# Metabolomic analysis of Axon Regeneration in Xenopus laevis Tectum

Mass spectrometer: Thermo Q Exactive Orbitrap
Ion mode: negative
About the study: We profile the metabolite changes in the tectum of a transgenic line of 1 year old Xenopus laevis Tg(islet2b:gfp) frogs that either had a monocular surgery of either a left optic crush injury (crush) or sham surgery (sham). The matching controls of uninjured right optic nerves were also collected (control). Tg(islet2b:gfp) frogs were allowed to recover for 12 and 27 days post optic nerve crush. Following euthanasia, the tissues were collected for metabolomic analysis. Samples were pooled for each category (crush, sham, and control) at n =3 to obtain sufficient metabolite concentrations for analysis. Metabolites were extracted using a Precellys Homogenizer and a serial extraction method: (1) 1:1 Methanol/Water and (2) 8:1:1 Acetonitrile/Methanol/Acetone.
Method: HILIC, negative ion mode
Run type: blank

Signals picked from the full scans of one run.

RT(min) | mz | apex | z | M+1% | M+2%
7.61 | 306.9194 | 3.7e3 | - | - | -
7.61 | 113.9879 | 3.5e3 | - | - | -
7.61 | 137.0082 | 3.4e3 | - | - | -
7.61 | 228.9027 | 2.9e3 | - | - | -
7.61 | 264.9347 | 2.9e3 | - | - | -
7.61 | 161.8417 | 2.7e3 | - | - | -
7.61 | 242.9436 | 2.5e3 | - | - | -
7.61 | 208.9343 | 2.5e3 | - | - | -
7.61 | 129.9748 | 2.4e3 | - | - | -
7.61 | 196.9465 | 2.4e3 | - | - | -
7.61 | 332.9222 | 1.9e3 | - | - | -
7.61 | 316.8748 | 1.8e3 | - | - | -
7.61 | 181.8992 | 1.1e3 | - | - | -
7.61 | 210.9313 | 1.0e3 | - | - | -
7.61 | 186.8830 | 1.0e3 | - | - | -
7.61 | 288.8589 | 1.0e3 | - | - | -
7.61 | 142.9953 | 9.3e2 | - | - | -
7.61 | 254.9058 | 8.1e2 | - | - | -
7.61 | 87.7275 | 7.3e2 | - | - | -
7.61 | 222.0802 | 6.5e2 | - | - | -
7.61 | 194.9239 | 6.1e2 | - | - | -
7.61 | 154.8799 | 5.7e2 | - | - | -
7.63 | 102.9556 | 1.7e4 | - | - | -
7.63 | 82.9706 | 1.1e4 | - | - | -
7.63 | 105.0182 | 8.2e3 | - | - | -
7.63 | 82.9529 | 6.7e3 | - | - | -
7.63 | 134.8638 | 5.3e3 | - | - | -
7.63 | 104.9527 | 5.2e3 | - | - | -
7.63 | 92.9268 | 4.1e3 | - | - | -
7.63 | 218.0932 | 3.7e3 | - | - | -
7.63 | 94.9239 | 2.9e3 | - | - | -
7.63 | 84.9499 | 2.5e3 | - | - | -
7.63 | 75.0074 | 1.2e3 | - | - | -
7.63 | 107.9927 | 1.1e3 | - | - | -
7.63 | 205.8393 | 9.6e2 | - | - | -
7.69 | 162.8383 | 1.9e4 | - | - | -
7.69 | 789.5380 | 6.3e2 | - | - | -
7.72 | 180.9724 | 2.1e4 | - | - | -
7.77 | 789.5217 | 9.0e2 | - | - | -
7.77 | 144.9909 | 4.4e2 | - | - | -
7.79 | 170.8718 | 5.3e2 | - | - | -
7.84 | 134.8639 | 1.1e4 | - | - | -
7.84 | 136.8609 | 2.0e3 | - | - | -
7.84 | 142.9089 | 6.8e2 | - | - | -
7.87 | 82.9706 | 9.1e3 | - | - | -
7.89 | 102.9556 | 1.3e4 | - | - | -
7.89 | 92.0058 | 9.2e3 | - | - | -
7.89 | 105.0182 | 8.0e3 | - | - | -
7.89 | 82.9529 | 6.6e3 | - | - | -
7.89 | 96.9589 | 4.5e3 | - | - | -
7.89 | 92.9268 | 4.2e3 | - | - | -
7.89 | 93.0067 | 3.3e3 | - | - | -
7.89 | 89.0232 | 5.6e2 | - | - | -
7.92 | 87.7256 | 7.4e2 | - | - | -
8.00 | 184.8859 | 1.5e3 | - | - | -
8.00 | 195.8103 | 1.0e3 | - | - | -
8.00 | 194.9238 | 7.8e2 | - | - | -
8.03 | 132.8668 | 2.0e4 | - | - | -
8.03 | 208.0643 | 1.7e4 | 1 | 12 | -
8.03 | 134.8642 | 1.3e4 | - | - | -
8.03 | 170.9435 | 9.0e3 | - | - | -
8.03 | 172.8672 | 7.9e3 | - | - | -
8.03 | 164.9467 | 5.7e3 | - | - | -
8.03 | 136.8621 | 5.6e3 | - | - | -
8.03 | 161.8416 | 5.2e3 | - | - | -
8.03 | 154.9179 | 4.6e3 | - | - | -
8.03 | 166.8324 | 4.2e3 | - | - | -
8.03 | 127.0002 | 3.8e3 | - | - | -
8.03 | 228.9027 | 3.0e3 | - | - | -
8.03 | 126.8800 | 3.0e3 | - | - | -
8.03 | 170.8325 | 2.5e3 | - | - | -
8.03 | 146.9377 | 2.4e3 | - | - | -
8.03 | 222.9059 | 2.1e3 | - | - | -
8.03 | 119.9459 | 2.1e3 | - | - | -
8.03 | 232.9348 | 2.0e3 | - | - | -
8.03 | 240.9286 | 1.9e3 | - | - | -
8.03 | 136.8609 | 1.9e3 | - | - | -
8.03 | 296.8905 | 1.8e3 | - | - | -
8.03 | 150.8858 | 1.8e3 | - | - | -
8.03 | 187.8605 | 1.5e3 | - | - | -
8.03 | 156.9150 | 1.4e3 | - | - | -
8.03 | 189.8575 | 1.2e3 | - | - | -
8.03 | 172.8295 | 1.2e3 | - | - | -
8.03 | 148.0064 | 1.0e3 | - | - | -
8.03 | 244.8881 | 9.8e2 | - | - | -
8.03 | 257.8193 | 9.6e2 | - | - | -
8.03 | 121.9429 | 9.4e2 | - | - | -
8.03 | 197.9628 | 9.2e2 | - | - | -
8.03 | 87.7265 | 9.1e2 | - | - | -
8.03 | 234.8592 | 9.0e2 | - | - | -
8.03 | 186.8829 | 8.8e2 | - | - | -
8.03 | 130.9563 | 8.3e2 | - | - | -
8.03 | 166.9236 | 8.0e2 | - | - | -
8.03 | 255.8222 | 7.7e2 | - | - | -
8.03 | 308.8431 | 6.1e2 | - | - | -
8.03 | 216.9092 | 5.9e2 | - | - | -
8.03 | 135.0748 | 5.6e2 | - | - | -
8.03 | 224.9029 | 4.8e2 | - | - | -
8.03 | 466.9385 | 4.6e2 | - | - | -
8.05 | 159.8443 | 1.6e3 | - | - | -
8.05 | 400.9096 | 5.4e2 | - | - | -
8.08 | 82.9706 | 1.1e4 | - | - | -
8.08 | 105.0182 | 7.0e3 | - | - | -
8.08 | 167.9310 | 6.3e2 | - | - | -
8.08 | 142.9808 | 5.8e2 | - | - | -
8.08 | 258.0466 | 5.6e2 | - | - | -
8.13 | 134.8639 | 1.2e4 | - | - | -
8.13 | 208.9342 | 6.6e3 | - | - | -
8.13 | 210.9312 | 3.2e3 | - | - | -
8.13 | 220.8708 | 1.5e3 | - | - | -
8.13 | 138.8592 | 1.4e3 | - | - | -
8.13 | 254.9170 | 1.4e3 | - | - | -
8.13 | 218.9631 | 1.3e3 | - | - | -
8.13 | 286.9122 | 9.0e2 | - | - | -
8.13 | 209.9338 | 8.0e2 | - | - | -
8.13 | 146.9650 | 7.7e2 | - | - | -
8.13 | 140.9118 | 7.6e2 | - | - | -
8.13 | 212.8770 | 7.0e2 | - | - | -
8.13 | 322.9045 | 6.7e2 | - | - | -
8.13 | 320.9351 | 6.3e2 | - | - | -
8.16 | 92.0058 | 7.6e3 | - | - | -
8.16 | 128.9585 | 4.7e3 | - | - | -
8.16 | 235.0835 | 2.8e3 | - | - | -
8.16 | 789.5400 | 6.4e2 | - | - | -
8.18 | 135.9700 | 8.3e2 | - | - | -
8.26 | 91.8757 | 5.6e2 | - | - | -
8.26 | 635.6039 | 4.0e2 | - | - | -
8.29 | 789.5539 | 6.8e2 | - | - | -
8.31 | 134.8639 | 5.9e3 | - | - | -
8.31 | 87.7272 | 8.5e2 | - | - | -
8.31 | 182.0219 | 4.7e2 | - | - | -
8.34 | 82.9706 | 1.4e4 | - | - | -
8.34 | 190.9279 | 1.1e4 | - | - | -
8.34 | 82.9528 | 8.1e3 | - | - | -
8.34 | 96.9589 | 4.3e3 | - | - | -
8.34 | 228.9939 | 9.8e2 | - | - | -
8.34 | 384.8625 | 8.4e2 | - | - | -
8.39 | 93.0067 | 4.5e3 | - | - | -
8.39 | 94.9238 | 3.5e3 | - | - | -
8.39 | 84.9499 | 2.3e3 | - | - | -
8.39 | 107.9926 | 2.2e3 | - | - | -
8.39 | 207.8364 | 1.0e3 | - | - | -
8.39 | 94.9893 | 1.0e3 | - | - | -
8.39 | 91.0255 | 7.6e2 | - | - | -
8.39 | 144.9909 | 7.1e2 | - | - | -
8.39 | 90.9963 | 5.4e2 | - | - | -
8.42 | 87.7278 | 6.4e2 | - | - | -
8.42 | 789.5718 | 6.1e2 | - | - | -
8.44 | 91.0044 | 9.5e2 | - | - | -
8.47 | 789.5294 | 7.8e2 | - | - | -
8.52 | 180.9724 | 2.3e4 | - | - | -
8.52 | 102.9556 | 1.9e4 | - | - | -
8.52 | 105.0182 | 1.6e4 | - | - | -
8.52 | 132.8669 | 1.4e4 | - | - | -
8.52 | 190.9279 | 1.2e4 | - | - | -
8.52 | 180.8991 | 5.9e3 | - | - | -
8.52 | 134.8651 | 5.7e3 | - | - | -
8.52 | 174.9554 | 5.7e3 | - | - | -
8.52 | 104.9527 | 5.6e3 | - | - | -
8.52 | 136.8621 | 3.9e3 | - | - | -
8.52 | 163.8387 | 3.2e3 | - | - | -
8.52 | 158.9777 | 3.0e3 | - | - | -
8.52 | 197.8075 | 2.2e3 | - | - | -
8.52 | 247.8902 | 1.4e3 | - | - | -
8.52 | 75.0074 | 1.4e3 | - | - | -
8.52 | 154.9179 | 1.2e3 | - | - | -
8.52 | 91.0062 | 9.9e2 | - | - | -
8.52 | 162.9816 | 8.4e2 | - | - | -
8.52 | 400.9094 | 6.9e2 | - | - | -
8.52 | 231.9315 | 6.7e2 | - | - | -
8.52 | 398.9513 | 6.5e2 | - | - | -
8.52 | 992.4585 | 5.0e2 | - | - | -
8.52 | 142.9952 | 3.5e2 | - | - | -
8.55 | 218.8738 | 1.1e3 | - | - | -
8.55 | 374.9068 | 1.0e3 | - | - | -
8.55 | 288.8588 | 5.8e2 | - | - | -
8.55 | 87.7313 | 4.9e2 | - | - | -
8.58 | 87.7271 | 6.5e2 | - | - | -
8.70 | 80.9736 | 1.9e4 | - | - | -
8.70 | 208.0643 | 1.8e4 | - | - | -
8.70 | 132.8668 | 1.7e4 | - | - | -
8.70 | 158.9777 | 1.2e4 | 1 | 12 | 15
8.70 | 134.8639 | 1.2e4 | - | - | -
8.70 | 134.8651 | 7.5e3 | - | - | -
8.70 | 170.9435 | 7.3e3 | - | - | -
8.70 | 180.8990 | 6.6e3 | - | - | -
8.70 | 189.9310 | 4.7e3 | - | - | -
8.70 | 208.9343 | 4.5e3 | - | - | -
8.70 | 226.9658 | 4.4e3 | - | - | -
8.70 | 92.9268 | 3.7e3 | - | - | -
8.70 | 235.0835 | 3.5e3 | - | - | -
8.70 | 126.8800 | 2.9e3 | - | - | -
8.70 | 172.9935 | 2.8e3 | - | - | -
8.70 | 148.9489 | 2.5e3 | - | - | -
8.70 | 129.9748 | 2.4e3 | - | - | -
8.70 | 242.9435 | 2.2e3 | - | - | -
8.70 | 187.8604 | 2.1e3 | - | - | -
8.70 | 128.8770 | 2.0e3 | - | - | -
8.70 | 119.9459 | 2.0e3 | - | - | -
8.70 | 184.8859 | 1.9e3 | - | - | -
